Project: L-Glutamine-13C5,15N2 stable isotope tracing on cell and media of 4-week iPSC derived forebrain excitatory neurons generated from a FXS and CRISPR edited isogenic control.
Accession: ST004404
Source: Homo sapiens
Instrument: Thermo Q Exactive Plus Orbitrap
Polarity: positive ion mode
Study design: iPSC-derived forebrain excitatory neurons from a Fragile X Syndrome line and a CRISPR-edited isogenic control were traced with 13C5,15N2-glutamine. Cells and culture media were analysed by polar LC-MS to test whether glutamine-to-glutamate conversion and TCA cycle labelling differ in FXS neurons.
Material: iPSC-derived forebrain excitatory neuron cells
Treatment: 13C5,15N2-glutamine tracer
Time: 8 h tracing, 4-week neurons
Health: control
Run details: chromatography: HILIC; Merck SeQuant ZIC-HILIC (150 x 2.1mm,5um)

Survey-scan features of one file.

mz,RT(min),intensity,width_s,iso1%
279.093,7.06,7.0e4,19,-
123.041,7.09,8.8e5,47,11
162.121,7.09,6.4e5,13,-
162.123,7.09,3.8e5,7,-
166.045,7.09,1.2e5,16,-
188.092,7.09,1.0e5,20,-
165.051,7.09,7.7e4,12,-
198.088,7.09,6.3e4,23,-
182.093,7.09,6.0e4,7,-
87.094,7.09,3.6e4,10,-
162.122,7.11,2.3e5,4,-
167.051,7.11,1.4e5,14,-
320.098,7.11,1.2e5,14,-
228.015,7.11,8.8e4,6,-
186.160,7.11,6.1e4,42,-
167.118,7.11,6.0e4,33,-
179.093,7.11,5.7e4,14,-
164.067,7.14,6.6e5,50,-
397.045,7.14,2.3e5,7,27
225.991,7.14,2.0e5,10,-
280.103,7.14,1.8e5,14,-
421.105,7.14,1.7e5,10,-
229.049,7.14,1.2e5,12,-
166.065,7.14,7.9e4,12,-
133.076,7.14,7.0e4,14,-
167.154,7.14,6.8e4,43,-
279.101,7.14,6.3e4,23,-
119.086,7.14,6.1e4,6,-
182.118,7.14,6.0e4,9,-
189.034,7.14,5.5e4,6,-
159.100,7.14,4.6e4,12,-
204.009,7.16,8.5e5,12,-
353.081,7.16,1.3e5,6,-
375.050,7.16,1.3e5,9,-
375.063,7.16,1.2e5,9,-
353.068,7.16,9.1e4,9,-
124.037,7.16,8.5e4,12,-
74.024,7.18,6.5e5,13,-
75.027,7.18,4.8e5,13,-
181.008,7.18,3.2e5,9,-
